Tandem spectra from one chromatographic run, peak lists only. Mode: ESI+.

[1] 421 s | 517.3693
107.9683 : 13 | 149.1290 : 12 | 209.1063 : 12 | 224.1036 : 12 | 237.1405 : 15 | 240.1134 : 10 | 246.1802 : 13 | 251.1828 : 13 | 256.2166 : 14 | 266.8922 : 10 | 298.8865 : 11 | 323.1451 : 12 | 333.0438 : 14 | 336.9084 : 12 | 347.8636 : 14 | 352.1753 : 11 | 383.1666 : 14 | 394.2944 : 13 | 405.1848 : 12 | 438.1334 : 11 | 449.2022 : 16 | 450.2551 : 12 | 459.2651 : 15 | 460.2551 : 17 | 515.3247 : 15 | 515.3712 : 14 | 515.4058 : 12 | 517.3707 : 100

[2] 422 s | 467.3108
168.9362 : 9 | 174.1282 : 7 | 184.0738 : 8 | 194.9352 : 9 | 197.9828 : 8 | 207.0909 : 11 | 211.1401 : 9 | 214.1089 : 8 | 226.9458 : 8 | 240.8881 : 8 | 251.1786 : 8 | 263.1598 : 11 | 279.1507 : 7 | 281.1927 : 7 | 281.7670 : 9 | 282.1714 : 9 | 283.1618 : 9 | 378.0764 : 8 | 385.1755 : 8 | 399.2576 : 9 | 401.2643 : 9 | 426.3594 : 8 | 447.2870 : 8 | 449.2994 : 100 | 449.3529 : 14 | 450.3085 : 37 | 465.3886 : 9 | 467.3077 : 24

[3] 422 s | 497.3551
107.9704 : 10 | 119.0910 : 10 | 187.1361 : 10 | 231.1324 : 10 | 261.1330 : 10 | 271.1651 : 12 | 276.9505 : 12 | 277.1823 : 11 | 289.1543 : 12 | 295.9451 : 11 | 329.2303 : 14 | 341.1592 : 12 | 352.9301 : 11 | 363.1388 : 9 | 364.9653 : 9 | 378.9127 : 9 | 432.2091 : 12 | 436.2733 : 14 | 438.2650 : 17 | 452.2421 : 11 | 453.2330 : 10 | 455.2733 : 10 | 479.0676 : 10 | 479.3508 : 12 | 494.3297 : 9 | 494.4039 : 10 | 495.3450 : 100 | 497.3591 : 88

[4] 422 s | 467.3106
133.0974 : 11 | 144.0594 : 10 | 149.1289 : 10 | 187.0788 : 13 | 194.9283 : 12 | 195.9354 : 14 | 240.1996 : 12 | 262.9234 : 13 | 267.1587 : 14 | 268.9345 : 12 | 287.1170 : 9 | 289.1609 : 10 | 329.2445 : 20 | 330.2384 : 12 | 333.2724 : 12 | 336.8461 : 12 | 359.7900 : 13 | 360.1865 : 13 | 391.3083 : 11 | 399.2971 : 10 | 401.2322 : 9 | 437.2136 : 11 | 438.1915 : 11 | 449.3024 : 100 | 450.3023 : 42 | 450.3773 : 12 | 451.3018 : 22 | 467.3073 : 17

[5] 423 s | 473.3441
145.1075 : 7 | 158.0940 : 6 | 165.1244 : 7 | 175.1064 : 7 | 198.1324 : 7 | 200.9480 : 7 | 203.1460 : 7 | 205.1536 : 6 | 224.9026 : 8 | 227.1166 : 7 | 236.8983 : 8 | 242.9122 : 6 | 256.2483 : 6 | 272.9047 : 9 | 283.1717 : 6 | 283.1985 : 6 | 286.1837 : 7 | 303.8753 : 6 | 356.2202 : 6 | 359.2051 : 8 | 387.1463 : 6 | 394.1835 : 7 | 395.1996 : 6 | 413.2605 : 7 | 417.3487 : 7 | 430.2540 : 7 | 471.3678 : 11 | 473.3440 : 100

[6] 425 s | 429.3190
97.1044 : 9 | 119.0911 : 6 | 122.9817 : 9 | 131.0848 : 6 | 136.9385 : 7 | 142.0720 : 9 | 144.1097 : 5 | 158.9656 : 9 | 164.9150 : 6 | 165.1221 : 6 | 173.0978 : 9 | 175.1120 : 7 | 185.0946 : 8 | 191.1130 : 6 | 198.1006 : 8 | 225.1597 : 8 | 229.1520 : 7 | 238.1655 : 8 | 261.1333 : 5 | 270.1471 : 7 | 293.1957 : 6 | 323.2026 : 7 | 350.2809 : 6 | 360.2513 : 8 | 391.2852 : 11 | 404.2162 : 9 | 427.2793 : 6 | 429.3192 : 100

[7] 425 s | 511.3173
104.1100 : 14 | 147.1216 : 13 | 150.1349 : 14 | 156.9681 : 14 | 188.9187 : 17 | 199.1501 : 16 | 206.9227 : 16 | 220.9426 : 12 | 236.1479 : 16 | 258.1835 : 22 | 275.1559 : 17 | 315.8077 : 12 | 317.0184 : 14 | 320.8320 : 13 | 363.2348 : 17 | 388.1588 : 12 | 427.2062 : 16 | 442.3105 : 16 | 446.2831 : 18 | 449.2014 : 15 | 455.2790 : 12 | 455.3554 : 16 | 463.2159 : 12 | 469.3136 : 14 | 481.2147 : 12 | 496.3744 : 13 | 509.1972 : 12 | 511.3218 : 100

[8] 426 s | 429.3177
135.1144 : 8 | 141.0730 : 20 | 148.1129 : 15 | 158.9566 : 34 | 167.0023 : 17 | 169.0843 : 18 | 177.1223 : 14 | 227.1355 : 13 | 239.1560 : 18 | 268.1528 : 19 | 311.3043 : 13 | 314.1759 : 13 | 334.7177 : 14 | 338.1966 : 19 | 388.2254 : 10 | 409.1980 : 14 | 418.7990 : 5 | 427.1980 : 18 | 427.3256 : 10 | 429.3175 : 100

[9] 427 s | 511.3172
121.1001 : 84 | 131.0829 : 59 | 133.0658 : 69 | 164.9155 : 68 | 165.1277 : 72 | 190.1299 : 61 | 200.9602 : 72 | 201.0421 : 97 | 206.9686 : 63 | 248.8834 : 56 | 253.1020 : 61 | 261.9226 : 69 | 277.1371 : 88 | 304.1960 : 71 | 305.9270 : 69 | 336.1066 : 59 | 363.2010 : 83 | 364.0966 : 57 | 380.3295 : 84 | 403.1619 : 60 | 403.8615 : 55 | 405.1784 : 77 | 442.8258 : 61 | 443.2971 : 63 | 482.0056 : 79 | 490.4312 : 71 | 493.3532 : 60 | 509.2650 : 100

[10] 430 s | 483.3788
123.1121 : 16 | 133.1024 : 13 | 145.1031 : 15 | 158.9991 : 11 | 163.1438 : 12 | 208.0807 : 12 | 245.2262 : 15 | 251.1708 : 12 | 256.9026 : 12 | 270.1148 : 18 | 274.9213 : 13 | 313.2838 : 17 | 327.1904 : 11 | 358.8555 : 11 | 367.1900 : 13 | 392.1839 : 15 | 395.2997 : 10 | 397.0943 : 12 | 397.1776 : 10 | 400.8469 : 11 | 413.2173 : 14 | 417.2768 : 13 | 423.1474 : 11 | 443.3600 : 23 | 480.3329 : 14 | 481.2798 : 13 | 481.3409 : 15 | 483.3830 : 100

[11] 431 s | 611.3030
152.0625 : 14 | 164.9204 : 15 | 169.0842 : 10 | 174.0788 : 14 | 194.9373 : 17 | 200.9543 : 11 | 201.9628 : 22 | 226.9525 : 19 | 253.9129 : 14 | 273.1522 : 12 | 278.9187 : 16 | 288.9250 : 12 | 311.2476 : 10 | 322.9135 : 12 | 341.2079 : 13 | 342.9526 : 15 | 347.1893 : 12 | 359.2327 : 15 | 401.2256 : 13 | 408.8597 : 15 | 469.8614 : 14 | 523.8195 : 11 | 564.1068 : 11 | 591.3781 : 21 | 608.2205 : 11 | 609.3401 : 12 | 609.3990 : 13 | 611.3041 : 100

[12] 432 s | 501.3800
158.9613 : 16 | 160.0773 : 6 | 208.9513 : 9 | 210.9150 : 10 | 226.9577 : 10 | 232.9183 : 6 | 236.1612 : 9 | 241.0614 : 7 | 248.9236 : 7 | 255.1414 : 8 | 315.1709 : 11 | 336.1386 : 8 | 357.1607 : 8 | 365.2511 : 7 | 381.2840 : 7 | 383.2957 : 7 | 385.1995 : 8 | 397.1909 : 8 | 419.2178 : 7 | 433.1867 : 9 | 434.1151 : 6 | 434.1985 : 8 | 439.2721 : 7 | 457.3315 : 6 | 473.2924 : 7 | 483.2067 : 7 | 499.3799 : 7 | 501.3865 : 100

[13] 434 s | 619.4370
109.0983 : 18 | 137.0968 : 13 | 191.1432 : 12 | 241.1539 : 19 | 260.1339 : 12 | 262.9179 : 15 | 288.9142 : 19 | 303.2966 : 15 | 305.2094 : 13 | 322.2765 : 13 | 353.2370 : 13 | 376.0515 : 14 | 400.9019 : 14 | 401.1490 : 32 | 402.1528 : 17 | 418.8956 : 14 | 423.2448 : 13 | 431.2613 : 13 | 465.1357 : 12 | 487.0242 : 12 | 497.1326 : 19 | 497.1871 : 15 | 503.0977 : 16 | 543.2906 : 13 | 552.3411 : 16 | 553.2770 : 12 | 617.4548 : 17 | 619.4432 : 100

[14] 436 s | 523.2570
113.0178 : 12 | 130.0772 : 14 | 138.0631 : 12 | 159.0790 : 14 | 161.0277 : 14 | 165.0656 : 11 | 226.9428 : 11 | 229.1095 : 12 | 238.2235 : 11 | 243.1357 : 11 | 292.1807 : 13 | 293.9080 : 11 | 309.1365 : 12 | 321.1767 : 11 | 341.1076 : 11 | 386.1642 : 12 | 389.2521 : 15 | 397.1754 : 15 | 403.2360 : 16 | 417.1292 : 12 | 420.2364 : 11 | 437.3338 : 16 | 437.7376 : 11 | 481.3345 : 18 | 484.0548 : 11 | 497.1805 : 14 | 521.3066 : 18 | 523.2523 : 100

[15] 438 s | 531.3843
164.0804 : 11 | 194.9315 : 14 | 200.9513 : 10 | 201.1291 : 13 | 222.1096 : 12 | 236.1501 : 15 | 240.1169 : 13 | 246.1900 : 12 | 246.9713 : 12 | 259.9384 : 16 | 274.9243 : 12 | 310.0371 : 14 | 326.9058 : 11 | 334.2294 : 11 | 337.2488 : 13 | 360.1457 : 12 | 373.2975 : 13 | 410.2729 : 13 | 433.1950 : 11 | 450.2052 : 12 | 491.2193 : 12 | 495.3455 : 35 | 496.3519 : 23 | 513.2327 : 10 | 514.3737 : 13 | 514.4188 : 12 | 516.3824 : 14 | 531.3840 : 100

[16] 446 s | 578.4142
134.9987 : 15 | 151.0678 : 15 | 152.0356 : 18 | 158.9615 : 23 | 168.0770 : 100 | 173.0851 : 16 | 200.9525 : 19 | 219.0033 : 17 | 240.9135 : 20 | 249.1343 : 20 | 304.9202 : 21 | 311.2582 : 19 | 319.2227 : 15 | 321.2384 : 21 | 364.2557 : 17 | 395.8699 : 27 | 403.1174 : 31 | 403.6570 : 21 | 455.2618 : 19 | 463.2029 : 16 | 494.3788 : 16 | 497.3436 : 16 | 517.2222 : 15 | 525.0593 : 22 | 536.2625 : 19 | 538.2797 : 17 | 549.1758 : 21 | 575.4463 : 16

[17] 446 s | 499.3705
142.9394 : 9 | 158.9637 : 23 | 158.9917 : 11 | 164.9128 : 8 | 204.1835 : 11 | 209.0753 : 10 | 217.1606 : 8 | 226.9432 : 14 | 246.9185 : 11 | 279.9202 : 8 | 321.2385 : 7 | 401.1221 : 13 | 402.0993 : 7 | 435.2361 : 10 | 437.2688 : 8 | 455.2025 : 8 | 457.9752 : 8 | 473.2109 : 7 | 481.3680 : 100 | 481.4178 : 9 | 481.6557 : 10 | 482.3697 : 41 | 485.2339 : 12 | 486.4459 : 8 | 496.3493 : 12 | 497.1795 : 10 | 497.2860 : 10 | 497.3481 : 8

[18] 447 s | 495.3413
115.0413 : 23 | 130.0686 : 14 | 158.9631 : 20 | 164.1521 : 18 | 168.0378 : 16 | 172.9412 : 17 | 184.0757 : 20 | 197.1303 : 13 | 206.0818 : 13 | 225.9224 : 15 | 236.1432 : 17 | 247.9202 : 13 | 249.1501 : 14 | 273.1721 : 12 | 307.1812 : 18 | 335.2422 : 19 | 383.1756 : 16 | 413.4927 : 16 | 428.3135 : 14 | 449.2326 : 24 | 455.2917 : 16 | 455.3231 : 16 | 456.3114 : 13 | 467.2080 : 16 | 477.3413 : 13 | 481.3600 : 49 | 493.3294 : 20 | 495.3456 : 100

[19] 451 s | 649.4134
107.9683 : 14 | 207.1368 : 14 | 210.7875 : 12 | 229.1850 : 12 | 243.9371 : 11 | 266.9280 : 20 | 278.9313 : 20 | 288.9175 : 14 | 297.1653 : 17 | 326.2004 : 15 | 335.2317 : 14 | 347.1969 : 100 | 347.2631 : 13 | 348.2005 : 38 | 363.1010 : 12 | 363.1768 : 13 | 373.9010 : 13 | 377.2063 : 14 | 431.0019 : 11 | 436.2194 : 14 | 454.8531 : 17 | 461.3318 : 15 | 479.3291 : 15 | 523.1625 : 17 | 527.1348 : 15 | 547.3755 : 12 | 553.2066 : 12 | 649.4210 : 12

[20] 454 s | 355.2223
108.0222 : 14 | 129.0624 : 14 | 131.0916 : 13 | 138.0282 : 17 | 163.9554 : 11 | 169.0605 : 15 | 173.0507 : 12 | 177.0490 : 15 | 196.8980 : 17 | 197.0991 : 20 | 205.0888 : 20 | 211.1316 : 13 | 237.1039 : 12 | 248.9862 : 14 | 251.1199 : 14 | 267.1640 : 57 | 268.1642 : 15 | 269.1666 : 12 | 270.1896 : 12 | 285.1713 : 27 | 287.2119 : 12 | 289.1714 : 17 | 299.0381 : 15 | 303.1804 : 100 | 305.1848 : 15 | 307.1805 : 14 | 321.1913 : 11 | 332.2111 : 18

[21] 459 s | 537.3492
123.1161 : 11 | 142.9436 : 12 | 157.9638 : 10 | 200.9479 : 9 | 209.1234 : 16 | 210.0973 : 8 | 221.1103 : 13 | 226.9456 : 10 | 288.9171 : 12 | 295.2092 : 11 | 330.9077 : 11 | 344.8410 : 10 | 351.1896 : 14 | 377.2483 : 10 | 383.1545 : 10 | 386.2349 : 8 | 403.1294 : 14 | 408.9749 : 13 | 423.2401 : 8 | 437.2753 : 8 | 449.2291 : 15 | 477.3119 : 16 | 477.3296 : 10 | 477.3486 : 10 | 478.3425 : 13 | 534.3370 : 10 | 535.3498 : 9 | 537.3545 : 100

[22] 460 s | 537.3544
104.1096 : 3 | 119.0889 : 2 | 149.1339 : 2 | 191.1459 : 2 | 194.9327 : 3 | 196.1752 : 3 | 200.9500 : 2 | 209.1553 : 2 | 226.9459 : 2 | 231.1314 : 3 | 239.7651 : 3 | 257.1860 : 2 | 262.9234 : 3 | 266.9020 : 3 | 301.9290 : 2 | 326.8766 : 2 | 342.8818 : 2 | 371.1464 : 2 | 381.7538 : 2 | 431.3573 : 2 | 449.7782 : 2 | 466.7852 : 2 | 477.3335 : 11 | 478.3391 : 5 | 519.3911 : 2 | 534.6091 : 2 | 535.3311 : 3 | 537.3544 : 100

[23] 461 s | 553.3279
107.0501 : 10 | 128.9494 : 10 | 131.0847 : 14 | 165.1245 : 10 | 189.1672 : 10 | 200.9482 : 10 | 219.0910 : 10 | 254.2168 : 14 | 277.1824 : 16 | 278.8981 : 13 | 288.9233 : 14 | 289.1476 : 15 | 300.9131 : 10 | 302.1953 : 9 | 304.1948 : 14 | 331.2956 : 12 | 337.2081 : 14 | 348.1942 : 12 | 350.8919 : 9 | 352.9265 : 11 | 414.8848 : 11 | 416.1546 : 10 | 421.3511 : 14 | 423.2242 : 11 | 442.4892 : 10 | 476.2101 : 12 | 551.2050 : 11 | 553.3285 : 100

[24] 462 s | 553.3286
109.1004 : 6 | 140.9568 : 9 | 164.1109 : 7 | 187.1498 : 7 | 197.1158 : 6 | 199.9592 : 8 | 200.9539 : 11 | 205.1510 : 7 | 220.9390 : 5 | 235.1253 : 6 | 246.1398 : 9 | 262.2278 : 7 | 262.9240 : 14 | 266.0866 : 6 | 285.2118 : 7 | 302.2023 : 7 | 315.1140 : 6 | 350.8967 : 5 | 365.3002 : 10 | 380.3049 : 12 | 393.2007 : 6 | 437.3342 : 5 | 438.3336 : 6 | 453.9792 : 11 | 513.1960 : 6 | 535.4701 : 8 | 551.3780 : 7 | 553.3318 : 100

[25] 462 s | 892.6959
198.1426 : 10 | 200.9398 : 11 | 226.9525 : 23 | 362.9229 : 10 | 378.9129 : 7 | 443.8761 : 9 | 451.2789 : 9 | 537.2723 : 9 | 537.3573 : 100 | 537.4231 : 11 | 538.3582 : 66 | 539.3442 : 13 | 539.3595 : 8 | 540.3536 : 7 | 551.2845 : 9 | 601.9237 : 11 | 602.8420 : 9 | 603.8490 : 12 | 619.2037 : 17 | 671.2057 : 9 | 685.1262 : 7 | 731.8308 : 7 | 737.2083 : 15 | 754.0599 : 10 | 755.4432 : 12 | 859.5070 : 7 | 873.0435 : 14 | 891.0350 : 9

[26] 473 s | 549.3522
109.1001 : 11 | 121.0644 : 9 | 122.0297 : 8 | 158.9632 : 8 | 181.0897 : 9 | 209.0138 : 11 | 222.1796 : 9 | 226.9513 : 11 | 235.0941 : 9 | 279.0802 : 8 | 281.1320 : 8 | 310.1060 : 9 | 341.2430 : 9 | 349.2061 : 37 | 350.2053 : 8 | 352.2268 : 10 | 411.1829 : 12 | 412.1722 : 13 | 414.1787 : 11 | 436.2225 : 10 | 479.1711 : 9 | 481.3625 : 100 | 482.3675 : 36 | 483.0212 : 10 | 483.3549 : 13 | 484.3693 : 8 | 495.2351 : 8 | 533.2604 : 8

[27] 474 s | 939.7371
149.0124 : 9 | 226.9509 : 15 | 277.1758 : 8 | 279.1223 : 7 | 283.1183 : 7 | 329.2195 : 6 | 362.9190 : 6 | 409.2330 : 7 | 418.2132 : 7 | 481.3639 : 100 | 482.3661 : 38 | 483.3785 : 10 | 484.3636 : 10 | 529.1917 : 7 | 534.8760 : 8 | 539.2252 : 6 | 555.3666 : 8 | 585.1384 : 5 | 592.4642 : 6 | 595.1654 : 5 | 665.1711 : 8 | 681.3895 : 13 | 717.4144 : 5 | 735.1831 : 6 | 736.0953 : 9 | 739.4355 : 6 | 783.7534 : 7 | 937.4556 : 6

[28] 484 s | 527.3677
107.9642 : 9 | 128.9516 : 3 | 158.9625 : 9 | 178.9886 : 8 | 210.0024 : 9 | 220.9272 : 8 | 227.0659 : 10 | 236.9161 : 6 | 242.9328 : 9 | 262.9114 : 7 | 269.1404 : 9 | 326.2257 : 5 | 352.9153 : 6 | 359.2659 : 9 | 382.9253 : 6 | 423.7977 : 6 | 431.2044 : 8 | 452.5217 : 3 | 460.7123 : 9 | 465.3073 : 7 | 467.1379 : 4 | 489.1346 : 6 | 517.2300 : 5 | 525.3499 : 11 | 525.4138 : 4 | 527.3743 : 100

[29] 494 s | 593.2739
160.9728 : 10 | 179.0638 : 11 | 237.9236 : 14 | 239.0638 : 13 | 269.2882 : 15 | 279.2115 : 16 | 304.9113 : 11 | 307.1849 : 12 | 310.2971 : 13 | 334.8853 : 14 | 342.8940 : 11 | 349.0872 : 14 | 373.2676 : 13 | 403.1218 : 12 | 437.1941 : 12 | 443.2446 : 12 | 455.2537 : 13 | 457.1751 : 14 | 464.2018 : 15 | 464.2404 : 10 | 484.8891 : 12 | 524.2802 : 11 | 531.2800 : 10 | 533.2652 : 15 | 553.2927 : 11 | 566.2886 : 19 | 591.3865 : 9 | 593.2775 : 100

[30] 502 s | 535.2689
200.9462 : 6 | 221.9468 : 6 | 237.8531 : 7 | 242.9165 : 5 | 249.1410 : 5 | 262.9206 : 9 | 265.9578 : 4 | 305.9097 : 5 | 328.9356 : 6 | 330.9021 : 5 | 345.2643 : 5 | 356.0717 : 4 | 399.2155 : 4 | 434.8795 : 5 | 435.2506 : 9 | 441.2484 : 6 | 447.2637 : 6 | 465.2318 : 4 | 476.2554 : 5 | 507.2818 : 4 | 508.2870 : 11 | 509.2606 : 5 | 510.2896 : 5 | 515.2433 : 4 | 533.2542 : 10 | 533.4063 : 5 | 533.4523 : 9 | 535.2718 : 100

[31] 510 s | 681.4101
177.1141 : 10 | 200.9429 : 13 | 216.9141 : 15 | 270.9675 : 11 | 272.9350 : 12 | 320.1263 : 7 | 326.9132 : 10 | 327.2083 : 12 | 336.9274 : 11 | 356.2851 : 15 | 375.0147 : 8 | 381.2881 : 11 | 382.2914 : 12 | 392.2351 : 18 | 418.3262 : 8 | 419.2670 : 11 | 447.9028 : 8 | 527.3074 : 35 | 528.3337 : 10 | 544.4890 : 8 | 617.4529 : 9 | 642.2249 : 9 | 661.3694 : 10 | 663.4079 : 7 | 665.3777 : 11 | 678.4654 : 14 | 679.4541 : 12 | 681.4098 : 100

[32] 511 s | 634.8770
156.0966 : 13 | 158.9623 : 25 | 164.9588 : 10 | 187.1452 : 13 | 200.9581 : 13 | 226.9510 : 100 | 227.9611 : 11 | 242.2034 : 14 | 262.9342 : 14 | 273.0307 : 14 | 294.9433 : 12 | 315.2244 : 10 | 320.0340 : 8 | 346.9041 : 11 | 362.9580 : 11 | 362.9997 : 15 | 385.4189 : 9 | 404.9137 : 10 | 407.2197 : 8 | 417.3300 : 12 | 456.1712 : 9 | 477.9851 : 10 | 513.3417 : 11 | 529.2267 : 7 | 544.8564 : 10 | 547.4564 : 11 | 619.4827 : 10 | 631.4679 : 22

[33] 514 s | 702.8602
158.9643 : 13 | 184.0705 : 14 | 226.9512 : 100 | 226.9953 : 14 | 233.0770 : 10 | 258.9103 : 14 | 289.1591 : 17 | 294.9553 : 20 | 311.0060 : 18 | 315.2355 : 9 | 346.2747 : 14 | 362.9088 : 13 | 377.1577 : 12 | 385.9315 : 10 | 430.8427 : 13 | 430.9199 : 11 | 451.2206 : 11 | 480.8444 : 12 | 486.2535 : 14 | 513.3470 : 14 | 531.8679 : 10 | 556.8845 : 12 | 612.8541 : 10 | 628.9059 : 10 | 633.2906 : 10 | 688.3940 : 15 | 688.4619 : 12 | 699.4740 : 22

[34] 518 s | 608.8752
158.9593 : 20 | 184.1314 : 9 | 200.9510 : 100 | 201.0917 : 7 | 226.9529 : 8 | 245.0756 : 14 | 249.1803 : 13 | 263.1690 : 6 | 268.9374 : 10 | 291.1912 : 8 | 321.2191 : 9 | 325.0326 : 7 | 335.0000 : 8 | 336.9204 : 22 | 364.8696 : 6 | 378.9196 : 8 | 404.9276 : 12 | 436.3806 : 11 | 438.8786 : 13 | 452.2201 : 7 | 457.3130 : 11 | 459.2685 : 7 | 473.2085 : 7 | 543.3078 : 10 | 576.5325 : 10 | 582.3627 : 5 | 583.1602 : 6 | 607.3738 : 9

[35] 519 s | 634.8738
156.9398 : 17 | 174.9482 : 8 | 190.1122 : 14 | 219.0964 : 15 | 226.9507 : 100 | 227.9502 : 7 | 262.9171 : 13 | 273.8124 : 10 | 274.1484 : 14 | 276.9432 : 12 | 277.1287 : 11 | 277.1884 : 12 | 294.9385 : 10 | 310.1936 : 14 | 362.9305 : 25 | 363.9235 : 9 | 378.8963 : 8 | 391.2525 : 11 | 415.0743 : 7 | 444.3278 : 7 | 448.8784 : 9 | 451.3696 : 11 | 473.2039 : 7 | 518.8774 : 13 | 539.2515 : 7 | 618.7761 : 9 | 631.3094 : 12 | 632.4662 : 17

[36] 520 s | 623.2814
164.9210 : 36 | 171.1078 : 13 | 200.9552 : 23 | 216.9232 : 23 | 226.9483 : 15 | 253.8862 : 15 | 336.9373 : 14 | 404.9074 : 20 | 459.2043 : 12 | 503.2495 : 16 | 503.2947 : 12 | 509.2393 : 12 | 517.2195 : 14 | 535.2737 : 20 | 545.2451 : 49 | 546.2540 : 21 | 549.2149 : 12 | 563.2426 : 14 | 564.2713 : 21 | 605.2719 : 56 | 606.2742 : 39 | 606.3489 : 12 | 607.2698 : 17 | 607.2841 : 23 | 620.2424 : 12 | 620.4158 : 14 | 621.3817 : 21 | 623.2897 : 100

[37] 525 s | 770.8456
158.9673 : 13 | 200.9534 : 14 | 226.9510 : 100 | 227.9523 : 7 | 265.9642 : 10 | 294.9543 : 11 | 362.9288 : 37 | 363.9334 : 10 | 379.9183 : 9 | 385.2357 : 6 | 410.4715 : 6 | 412.9105 : 8 | 413.2827 : 7 | 429.9052 : 6 | 430.8176 : 10 | 430.9200 : 29 | 439.3399 : 10 | 456.2863 : 9 | 498.9032 : 11 | 534.8827 : 10 | 546.1956 : 6 | 582.8754 : 8 | 637.3031 : 10 | 638.8464 : 9 | 639.2489 : 7 | 689.2188 : 8 | 733.9023 : 8 | 768.4073 : 11

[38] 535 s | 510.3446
159.0484 : 19 | 200.9419 : 17 | 226.9465 : 20 | 251.1253 : 17 | 288.9189 : 16 | 308.8803 : 13 | 317.9065 : 12 | 336.9257 : 12 | 375.9421 : 11 | 378.9154 : 13 | 379.2758 : 16 | 391.7405 : 16 | 405.9089 : 10 | 422.7931 : 8 | 428.3520 : 14 | 443.1578 : 10 | 446.9406 : 7 | 451.0945 : 6 | 465.2327 : 13 | 468.7981 : 6 | 505.4511 : 6 | 510.3418 : 100

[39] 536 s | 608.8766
117.9299 : 11 | 129.9820 : 12 | 133.0861 : 13 | 155.1230 : 13 | 197.9774 : 8 | 200.9510 : 84 | 201.9526 : 9 | 226.9487 : 31 | 242.9312 : 9 | 265.9568 : 9 | 310.9240 : 8 | 336.9212 : 19 | 342.1195 : 9 | 351.1753 : 11 | 362.9305 : 9 | 408.2518 : 10 | 446.1937 : 8 | 447.2116 : 9 | 460.2213 : 11 | 491.2497 : 9 | 514.8928 : 9 | 547.2678 : 30 | 548.2848 : 21 | 565.2786 : 18 | 605.4249 : 9 | 606.1547 : 9 | 606.3039 : 9 | 607.2928 : 100

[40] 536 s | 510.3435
107.9663 : 11 | 160.9698 : 9 | 200.9521 : 11 | 210.0774 : 9 | 218.1142 : 9 | 226.9460 : 10 | 238.9093 : 13 | 239.9686 : 14 | 258.9189 : 9 | 341.1521 : 11 | 379.9286 : 10 | 398.8961 : 9 | 437.1220 : 12 | 449.8121 : 13 | 469.3214 : 15 | 507.2802 : 9 | 507.7823 : 12 | 508.2443 : 7 | 508.4283 : 9 | 510.3403 : 100

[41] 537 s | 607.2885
129.9848 : 9 | 158.9643 : 8 | 184.1164 : 7 | 198.9538 : 9 | 199.8053 : 6 | 200.9525 : 57 | 201.9525 : 8 | 222.0328 : 9 | 226.9505 : 24 | 252.8774 : 7 | 264.9203 : 8 | 265.9546 : 9 | 290.1277 : 8 | 336.9258 : 13 | 364.1728 : 8 | 404.9062 : 12 | 413.1210 : 6 | 459.2117 : 9 | 460.2293 : 8 | 469.3551 : 7 | 519.2709 : 6 | 522.3365 : 13 | 547.2819 : 16 | 548.3002 : 19 | 576.2639 : 8 | 579.2960 : 9 | 605.4811 : 8 | 607.2956 : 100

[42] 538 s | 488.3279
98.9866 : 69 | 158.9643 : 91 | 200.9503 : 82 | 216.9217 : 91 | 226.9540 : 100 | 354.9123 : 70 | 430.9376 : 95 | 444.4273 : 57 | 445.1534 : 69 | 465.2147 : 64 | 481.6694 : 36 | 485.3322 : 61 | 486.3982 : 42

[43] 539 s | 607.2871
158.9644 : 10 | 197.9783 : 9 | 200.9527 : 100 | 201.1609 : 5 | 209.0758 : 9 | 226.9487 : 21 | 250.1191 : 17 | 265.9639 : 12 | 321.8887 : 9 | 329.2311 : 11 | 352.9245 : 14 | 378.9186 : 8 | 397.2422 : 11 | 402.9306 : 11 | 422.8416 : 8 | 474.4162 : 8 | 505.2495 : 18 | 547.2685 : 14 | 548.2960 : 9 | 576.8665 : 13 | 588.3375 : 7 | 594.5132 : 11 | 605.2857 : 4 | 605.4081 : 7

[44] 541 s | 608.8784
158.9647 : 10 | 200.9517 : 100 | 201.9512 : 20 | 202.9575 : 8 | 226.9441 : 10 | 249.1573 : 10 | 255.0569 : 11 | 265.9649 : 20 | 266.1824 : 10 | 268.9397 : 9 | 280.1577 : 9 | 288.1520 : 9 | 301.2086 : 9 | 309.2158 : 11 | 313.1618 : 8 | 326.9111 : 10 | 335.2543 : 9 | 336.9344 : 14 | 337.9343 : 12 | 338.0551 : 15 | 355.2469 : 9 | 378.9160 : 9 | 446.9071 : 9 | 463.3247 : 9 | 473.0264 : 8 | 605.4384 : 13 | 606.4182 : 11 | 607.2712 : 9

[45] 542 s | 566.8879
90.9781 : 14 | 158.9652 : 38 | 160.9702 : 9 | 174.9360 : 11 | 184.9732 : 11 | 226.9525 : 100 | 227.9581 : 11 | 228.9659 : 9 | 289.2094 : 14 | 294.9473 : 6 | 295.1661 : 11 | 299.2007 : 12 | 321.2243 : 10 | 327.1475 : 7 | 331.2387 : 13 | 362.9315 : 11 | 490.3208 : 7 | 523.8746 : 9 | 525.4062 : 7 | 565.3522 : 24

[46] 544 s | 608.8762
135.0147 : 7 | 158.9643 : 9 | 160.9067 : 8 | 200.9523 : 100 | 203.1690 : 8 | 226.9396 : 9 | 226.9618 : 21 | 228.9562 : 10 | 265.9552 : 10 | 268.9453 : 10 | 281.9210 : 8 | 294.8645 : 8 | 296.9425 : 16 | 310.9311 : 7 | 320.8598 : 8 | 336.9270 : 25 | 353.2782 : 10 | 378.9169 : 6 | 390.8720 : 12 | 455.2949 : 7 | 461.2253 : 7 | 462.2345 : 8 | 547.2451 : 8 | 548.2847 : 7 | 551.1539 : 8 | 606.3754 : 10 | 607.2958 : 22 | 607.3726 : 9

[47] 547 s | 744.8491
90.9814 : 16 | 158.9618 : 18 | 175.1247 : 12 | 200.9525 : 57 | 226.9505 : 29 | 265.9551 : 14 | 268.9463 : 18 | 270.9746 : 11 | 320.8697 : 13 | 336.9250 : 100 | 337.9377 : 12 | 338.9237 : 9 | 350.1013 : 10 | 362.9227 : 12 | 368.8914 : 10 | 378.9121 : 13 | 404.9104 : 59 | 407.9128 : 10 | 418.9232 : 15 | 420.8848 : 13 | 472.8960 : 14 | 521.3060 : 9 | 542.2833 : 15 | 546.8113 : 16 | 663.4824 : 17 | 741.6380 : 26 | 741.7473 : 9 | 742.6256 : 18

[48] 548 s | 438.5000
174.9483 : 6 | 214.2483 : 11 | 215.2603 : 6 | 243.2844 : 8 | 321.1229 : 5 | 331.2189 : 7 | 360.1941 : 8 | 389.1770 : 6 | 404.2632 : 11 | 435.0182 : 5 | 435.4873 : 3 | 436.1646 : 4 | 436.2227 : 7 | 438.5047 : 100

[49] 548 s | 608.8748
106.9433 : 6 | 119.0913 : 7 | 158.9564 : 6 | 200.9523 : 100 | 200.9872 : 6 | 226.9510 : 17 | 228.9565 : 4 | 243.9438 : 9 | 249.1593 : 8 | 259.9290 : 11 | 268.9464 : 13 | 270.9659 : 6 | 272.9219 : 9 | 294.9401 : 8 | 310.9331 : 5 | 327.1615 : 7 | 336.9234 : 15 | 369.1145 : 6 | 378.9052 : 11 | 404.9213 : 11 | 467.3925 : 6 | 514.8892 : 8 | 515.8965 : 6 | 533.9202 : 4 | 548.4341 : 5 | 606.2978 : 6 | 606.4646 : 8

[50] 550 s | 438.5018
175.0224 : 6 | 233.1094 : 7 | 249.1809 : 7 | 270.3204 : 7 | 285.1211 : 13 | 351.1902 : 7 | 359.2395 : 8 | 365.2355 : 11 | 375.2839 : 7 | 376.2484 : 6 | 421.8294 : 7 | 435.9743 : 6 | 438.5023 : 100

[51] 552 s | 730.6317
200.1646 : 3 | 200.9472 : 7 | 226.9691 : 3 | 363.3018 : 3 | 393.2966 : 100 | 394.3025 : 30 | 394.8833 : 4 | 395.3022 : 12 | 489.8783 : 3 | 727.4704 : 4

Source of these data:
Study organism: Scleractinia
Instrument: maXis
Preparation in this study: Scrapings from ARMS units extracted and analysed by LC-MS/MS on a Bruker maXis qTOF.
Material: ARMS unit scrapings
Setting: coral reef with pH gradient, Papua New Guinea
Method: maXis qTOF LC-MS
Project: Papua New Guinea pH gradient ARMS
Tags: marine, coral, ARMS
